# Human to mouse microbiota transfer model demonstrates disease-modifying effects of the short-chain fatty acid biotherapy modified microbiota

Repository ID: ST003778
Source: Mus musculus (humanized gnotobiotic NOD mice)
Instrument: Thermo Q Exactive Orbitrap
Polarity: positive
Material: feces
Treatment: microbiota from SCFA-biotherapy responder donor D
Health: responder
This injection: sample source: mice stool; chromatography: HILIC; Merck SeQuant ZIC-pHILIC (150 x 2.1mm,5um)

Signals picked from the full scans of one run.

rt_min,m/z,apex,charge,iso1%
9.91,414.1396,1.5e6,-,-
9.93,311.1601,4.2e6,-,-
9.93,270.1095,4.0e6,-,-
9.93,167.0377,3.8e6,-,-
9.93,282.1333,2.7e6,-,-
9.93,232.1296,2.4e6,-,-
9.93,209.0927,2.4e6,-,-
9.93,237.1600,1.6e6,-,-
9.93,373.1609,1.4e6,-,-
9.93,355.1494,1.4e6,-,-
9.94,286.1280,5.8e6,-,-
9.94,277.1169,3.7e6,-,-
9.94,209.1286,1.7e6,-,-
9.94,476.2122,1.3e6,-,-
9.94,285.1206,1.1e6,-,-
9.96,256.1397,5.6e6,-,-
9.96,167.0824,4.3e6,-,-
9.96,332.1338,1.4e6,-,-
9.96,320.1340,1.3e6,-,-
9.96,288.1267,1.2e6,-,-
9.96,312.1438,1.2e6,-,-
9.97,126.0663,3.7e6,-,-
9.97,150.0764,1.8e6,-,-
9.97,218.1222,1.2e6,-,-
9.97,333.1578,1.2e6,-,-
9.99,175.1232,3.2e6,-,-
9.99,341.1480,1.2e6,-,-
9.99,349.1390,1.1e6,-,-
9.99,148.1123,1.1e6,-,-
10.00,206.0663,5.3e6,-,-
10.00,309.1808,2.5e6,-,-
10.00,247.1545,2.1e6,-,-
10.00,312.1094,2.1e6,-,-
10.00,257.1503,1.8e6,-,-
10.00,532.1451,1.6e6,-,-
10.00,211.1334,1.5e6,-,-
10.00,431.2141,1.4e6,-,-
10.02,190.0981,6.3e6,-,-
10.02,229.1442,2.0e6,-,-
10.02,389.1233,1.8e6,-,-
10.02,208.0832,1.6e6,-,-
10.02,223.1082,1.5e6,-,-
10.02,291.1194,1.4e6,-,-
10.02,257.1247,1.2e6,-,-
10.03,209.0119,5.5e6,-,-
10.03,183.0769,2.8e6,-,-
10.03,193.0976,2.6e6,-,-
10.03,426.2240,2.4e6,-,-
10.03,541.3397,2.2e6,-,-
10.03,208.0609,1.4e6,-,-
10.03,261.1446,1.4e6,-,-
10.03,344.1322,1.3e6,-,-
10.03,377.1716,1.3e6,-,-
10.03,445.1932,1.1e6,-,-
10.05,406.1494,6.2e6,1,34
10.05,249.1081,3.7e6,-,-
10.05,450.1610,3.0e6,-,-
10.05,329.1339,2.7e6,-,-
10.05,302.1237,2.2e6,-,-
10.05,230.9938,1.4e6,-,-
10.05,424.1824,1.2e6,-,-
10.05,326.1230,1.2e6,-,-
10.06,172.0972,3.3e6,-,-
10.06,172.1084,2.2e6,-,-
10.06,330.1176,1.8e6,-,-
10.06,359.2655,1.5e6,-,-
10.06,396.1758,1.4e6,-,-
10.06,306.1332,1.3e6,-,-
10.08,199.1081,3.2e6,-,-
10.08,255.1082,1.4e6,-,-
10.08,498.1375,1.3e6,-,-
10.10,304.1648,2.4e6,-,-
10.10,129.0548,1.5e6,-,-
10.11,138.0431,2.8e6,-,-
10.11,314.1380,1.2e6,-,-
10.11,556.1671,1.2e6,-,-
10.11,378.1185,1.2e6,-,-
10.11,201.1066,1.2e6,-,-
10.13,281.1115,6.1e6,-,-
10.13,186.1129,4.0e6,-,-
10.13,497.1343,3.9e6,-,-
10.13,240.0866,3.6e6,-,-
10.14,184.0972,5.8e6,-,-
10.14,195.0880,4.2e6,-,-
10.14,358.1619,3.8e6,-,-
10.14,200.1287,2.3e6,-,-
10.14,352.1515,1.5e6,-,-
10.14,277.1400,1.4e6,-,-
10.14,341.1333,1.4e6,-,-
10.14,350.1826,1.4e6,-,-
10.14,238.1552,1.3e6,-,-
10.16,256.1292,3.8e6,-,-
10.16,319.1510,2.5e6,-,-
10.16,308.1350,2.3e6,-,-
10.16,235.1079,1.3e6,-,-
10.17,337.1388,3.5e6,-,-
10.17,514.1607,1.4e6,-,-
10.17,317.1473,1.3e6,-,-
10.17,157.0974,1.1e6,-,-
10.19,362.1070,4.0e6,-,-
10.19,276.1079,2.2e6,-,-
10.19,112.0655,1.9e6,-,-
10.19,247.0797,1.5e6,-,-
10.19,306.1552,1.3e6,-,-
10.19,313.1756,1.3e6,-,-
10.19,279.0969,1.2e6,-,-
10.19,341.1556,1.2e6,-,-
10.19,266.1022,1.2e6,-,-
10.20,454.1941,1.9e6,-,-
10.20,216.1344,1.8e6,-,-
10.20,333.1656,1.3e6,-,-
10.20,542.3419,1.2e6,-,-
10.20,228.1341,1.2e6,-,-
10.22,250.0804,6.3e6,-,-
10.22,294.1194,3.2e6,-,-
10.22,381.1659,1.8e6,-,-
10.22,184.1084,1.7e6,-,-
10.22,264.0871,1.2e6,-,-
10.22,366.2025,1.1e6,-,-
10.23,383.1816,1.3e6,-,-
10.23,123.0404,1.2e6,-,-
10.23,261.1084,1.1e6,-,-
10.25,222.0880,3.5e6,-,-
10.25,113.0478,3.1e6,-,-
10.25,565.1559,2.9e6,-,-
10.25,231.0973,2.8e6,-,-
10.25,430.1826,2.7e6,-,-
10.25,275.1970,2.2e6,-,-
10.25,542.2556,2.1e6,-,-
10.25,291.1555,2.1e6,-,-
10.25,192.1235,1.4e6,-,-
10.25,329.1651,1.3e6,-,-
10.26,208.0973,3.9e6,-,-
10.26,366.1397,3.4e6,-,-
10.26,226.1185,2.4e6,-,-
10.26,452.1645,1.8e6,-,-
10.26,401.1130,1.4e6,-,-
10.26,387.1900,1.4e6,-,-
10.28,453.1601,5.6e6,-,-
10.28,266.1868,2.2e6,-,-
10.29,218.0927,3.2e6,-,-
10.29,344.1645,1.4e6,-,-
10.29,159.0655,1.1e6,-,-
10.31,296.1496,4.3e6,-,-
10.31,274.0926,3.8e6,-,-
10.31,213.0872,3.7e6,-,-
10.31,348.1450,2.9e6,-,-
10.31,377.1016,1.5e6,-,-
10.32,178.0615,3.9e6,-,-
10.32,204.0491,3.8e6,-,-
10.32,541.1562,2.1e6,-,-
10.34,325.1390,4.8e6,-,-
10.34,266.1750,1.7e6,-,-
10.34,330.1673,1.6e6,-,-
10.34,399.1763,1.6e6,-,-
10.34,209.1288,1.3e6,-,-
10.34,204.1595,1.3e6,-,-
10.34,355.1493,1.2e6,-,-
10.35,318.1665,4.3e6,-,-
10.35,223.0717,3.3e6,-,-
10.35,165.0761,2.2e6,-,-
10.35,196.0045,2.2e6,-,-
10.35,398.1449,2.1e6,-,-
10.35,173.0924,1.5e6,-,-
10.35,454.1634,1.2e6,-,-
10.37,245.1129,4.6e6,-,-
10.37,329.1470,2.4e6,-,-
10.37,145.1055,2.3e6,-,-
10.37,310.1407,2.0e6,-,-
10.37,199.0716,2.0e6,-,-
10.37,218.0485,1.9e6,-,-
10.37,204.0104,1.9e6,-,-
10.37,248.1030,1.9e6,-,-
10.37,282.1193,1.6e6,-,-
10.37,358.1971,1.4e6,-,-
10.37,151.1232,1.3e6,-,-
10.38,157.0611,2.5e6,-,-
10.38,334.1914,2.3e6,-,-
10.38,288.1272,1.7e6,-,-
10.38,328.1244,1.6e6,-,-
10.38,225.1228,1.3e6,-,-
10.40,309.1443,3.9e6,-,-
10.40,167.5994,2.4e6,-,-
10.40,304.1201,2.0e6,-,-
10.40,181.0974,1.6e6,-,-
10.40,399.0840,1.5e6,-,-
10.41,236.1497,2.6e6,-,-
10.41,447.2161,2.1e6,-,-
10.41,572.1510,2.0e6,-,-
10.41,306.1817,1.5e6,-,-
10.41,186.0891,1.4e6,-,-
10.41,111.0554,1.4e6,-,-
10.41,341.2621,1.2e6,-,-
10.43,132.0657,3.8e6,-,-
10.43,314.1369,1.6e6,-,-
10.43,357.1650,1.5e6,-,-
10.43,416.1567,1.5e6,-,-
10.43,392.1372,1.5e6,-,-
10.43,305.1167,1.3e6,-,-
10.43,294.0962,1.2e6,-,-
10.44,155.0454,3.0e6,-,-
10.44,221.0925,2.1e6,-,-
10.44,312.1560,2.0e6,-,-
10.44,179.0821,1.6e6,-,-
10.44,207.0948,1.4e6,-,-
10.44,178.1077,1.2e6,-,-
10.44,175.0793,1.1e6,-,-
10.46,341.1708,3.1e6,-,-
10.46,323.1239,3.1e6,-,-
10.46,321.1068,1.3e6,-,-
10.47,162.1128,6.0e6,-,-
10.47,239.1137,2.6e6,-,-
10.47,344.1456,2.4e6,-,-
10.47,138.0188,2.4e6,-,-
10.47,276.1205,1.1e6,-,-
10.49,475.1930,1.5e6,-,-
10.49,193.1422,1.5e6,-,-
10.50,289.1187,2.0e6,-,-
10.50,188.1034,1.9e6,-,-
10.50,326.1821,1.6e6,-,-
10.50,208.0829,1.1e6,-,-
10.52,285.1075,6.0e6,-,-
10.52,467.2510,5.2e6,1,26
10.52,260.1608,2.8e6,-,-
10.52,236.1032,2.2e6,-,-
10.52,263.1323,1.7e6,-,-
10.52,321.1447,1.4e6,-,-
10.52,215.1392,1.3e6,-,-
10.52,232.0818,1.2e6,-,-
10.53,326.1440,2.2e6,-,-
10.53,92.1103,1.5e6,-,-
10.53,228.1789,1.3e6,-,-
10.53,331.1497,1.3e6,-,-
10.55,456.2079,2.4e6,-,-
10.55,205.1267,2.2e6,-,-
10.55,209.0923,1.9e6,-,-
10.55,180.0657,1.6e6,-,-
10.55,220.0827,1.5e6,-,-
10.55,193.0288,1.3e6,-,-
10.55,353.1337,1.1e6,-,-
10.56,398.2042,5.7e6,-,-
10.56,221.1135,4.3e6,-,-
10.56,268.1174,3.5e6,-,-
10.56,325.1761,3.3e6,-,-
10.56,142.0501,3.3e6,-,-
10.56,239.1035,3.2e6,-,-
10.56,370.1614,3.0e6,-,-
10.56,313.1390,2.8e6,-,-
10.56,248.0510,2.2e6,-,-
10.56,337.1440,2.2e6,-,-
10.56,203.0558,2.0e6,-,-
10.56,142.0865,1.6e6,-,-
10.56,292.1660,1.4e6,-,-
10.56,196.6006,1.2e6,-,-
10.58,256.1295,5.5e6,-,-
10.58,114.0550,4.0e6,-,-
10.58,242.0427,3.2e6,-,-
10.58,165.1026,2.7e6,-,-
10.58,359.1577,2.7e6,-,-
10.58,322.1402,1.9e6,-,-
10.58,383.1820,1.7e6,-,-
10.58,170.0929,1.2e6,-,-
10.59,152.0709,2.4e6,-,-
10.59,320.1338,1.7e6,-,-
10.59,308.1346,1.5e6,-,-
10.59,203.1395,1.3e6,-,-
10.61,213.0774,5.2e6,-,-
10.61,355.2232,2.9e6,-,-
10.63,204.0609,5.7e6,-,-
10.63,146.0814,5.4e6,-,-
10.63,156.0770,3.7e6,-,-
10.63,437.2403,1.3e6,-,-
10.64,204.1130,4.8e6,-,-
10.64,796.3092,2.9e6,-,-
10.64,365.1554,2.2e6,-,-
10.64,556.1665,1.5e6,-,-
10.64,218.1134,1.4e6,-,-
10.64,250.0327,1.2e6,-,-
10.66,449.2320,4.4e6,1,33
10.66,206.0663,2.7e6,-,-
10.66,364.1716,1.7e6,-,-
10.66,344.1648,1.5e6,-,-
10.66,226.0319,1.3e6,-,-
10.66,410.1676,1.2e6,-,-
10.66,217.1078,1.2e6,-,-
10.66,372.0748,1.2e6,-,-
10.67,164.0920,5.5e6,-,-
10.67,337.1406,1.8e6,-,-
10.67,297.1087,1.3e6,-,-
10.67,184.0719,1.2e6,-,-
10.69,197.0925,2.5e6,-,-
10.69,314.1594,2.5e6,-,-
10.69,211.1180,1.8e6,-,-
10.69,352.1511,1.6e6,-,-
10.70,298.1488,3.0e6,-,-
10.70,233.1004,2.2e6,-,-
10.70,298.0901,2.0e6,-,-
10.70,352.1867,1.9e6,-,-
10.70,172.0608,1.8e6,-,-
10.70,250.1433,1.6e6,-,-
10.70,348.1774,1.4e6,-,-
10.70,333.1656,1.2e6,-,-
10.70,432.2141,1.2e6,-,-
10.72,300.1441,2.6e6,-,-
10.72,309.1074,2.0e6,-,-
10.72,199.0803,1.9e6,-,-
10.72,341.1835,1.9e6,-,-
10.72,356.1462,1.6e6,-,-
10.73,433.1224,3.6e6,1,23
10.73,194.1032,1.9e6,-,-
10.73,354.1667,1.6e6,-,-
10.75,191.1029,3.3e6,-,-
10.75,211.0696,2.0e6,-,-
10.75,291.0855,1.9e6,-,-
10.75,192.0661,1.8e6,-,-
10.75,581.1619,1.7e6,-,-
10.75,350.1601,1.6e6,-,-
10.75,396.1782,1.3e6,-,-
10.75,597.1455,1.1e6,-,-
10.76,186.1130,3.6e6,-,-
10.76,243.1345,2.5e6,-,-
10.76,378.1766,2.3e6,-,-
10.76,494.1502,2.1e6,-,-
10.76,367.1494,1.9e6,-,-
10.76,246.1451,1.9e6,-,-
10.76,175.1083,1.8e6,-,-
10.76,376.1721,1.7e6,-,-
10.76,188.1286,1.5e6,-,-
10.76,266.1134,1.5e6,-,-
10.76,250.0936,1.1e6,-,-
10.78,329.1332,3.4e6,-,-
10.78,220.1083,2.7e6,-,-
10.78,354.2066,1.9e6,-,-
10.78,181.0592,1.4e6,-,-
10.79,208.0447,4.0e6,-,-
10.79,208.0975,3.5e6,-,-
10.79,254.1384,3.3e6,-,-
10.79,208.0338,2.2e6,-,-
10.79,284.1612,1.5e6,-,-
10.81,258.0972,5.5e6,-,-
10.81,252.0248,3.2e6,-,-
10.81,333.1330,2.4e6,-,-
10.81,233.1132,1.6e6,-,-
10.81,371.1806,1.2e6,-,-
10.82,214.1191,5.9e6,-,-
10.82,187.0583,4.2e6,-,-
10.82,222.0769,4.0e6,-,-
10.82,231.1171,3.0e6,-,-
10.82,234.0877,2.9e6,-,-
10.82,202.1192,2.6e6,-,-
10.82,147.0655,1.5e6,-,-
10.82,306.1553,1.4e6,-,-
10.82,333.1155,1.2e6,-,-
10.82,292.1656,1.1e6,-,-
10.84,227.1281,4.7e6,-,-
10.84,196.0722,4.1e6,-,-
10.84,300.1199,3.5e6,-,-
10.84,537.1682,3.2e6,-,-
10.84,146.0716,2.5e6,-,-
10.84,134.0603,2.2e6,-,-
10.84,373.1606,1.9e6,-,-
10.84,144.0446,1.8e6,-,-
10.84,246.0169,1.5e6,-,-
10.84,159.0634,1.3e6,-,-
10.84,355.1496,1.2e6,-,-
10.84,194.0820,1.1e6,-,-
10.85,360.1647,4.6e6,1,21
10.85,498.1234,4.5e6,1,27
10.85,208.0404,4.3e6,-,-
10.85,288.1432,3.7e6,-,-
10.85,265.1185,2.9e6,-,-
10.85,559.1509,2.5e6,-,-
10.85,368.1466,2.1e6,-,-
10.85,246.1088,2.1e6,-,-
10.85,227.0639,2.0e6,-,-
10.85,274.2129,1.6e6,-,-
10.85,271.0934,1.6e6,-,-
10.85,148.0393,1.5e6,-,-
10.85,249.1091,1.2e6,-,-
10.85,358.1339,1.2e6,-,-
10.85,208.1386,1.2e6,-,-
10.85,209.1179,1.1e6,-,-
10.85,225.1232,1.1e6,-,-
10.87,272.1250,4.9e6,-,-
10.87,453.2352,4.3e6,1,31
10.87,324.1115,2.8e6,-,-
10.87,536.1861,2.7e6,-,-
10.87,208.0877,2.5e6,-,-
10.87,349.1513,2.5e6,-,-
10.87,138.0432,2.1e6,-,-
10.87,415.1140,1.8e6,-,-
10.87,348.1564,1.3e6,-,-
10.87,327.1318,1.2e6,-,-
10.87,131.0899,1.2e6,-,-
10.88,301.0896,4.2e6,-,-
10.88,248.1496,2.8e6,-,-
10.88,275.1436,2.5e6,-,-
10.88,334.1768,2.1e6,-,-
10.88,153.0542,1.7e6,-,-
10.88,258.1455,1.6e6,-,-
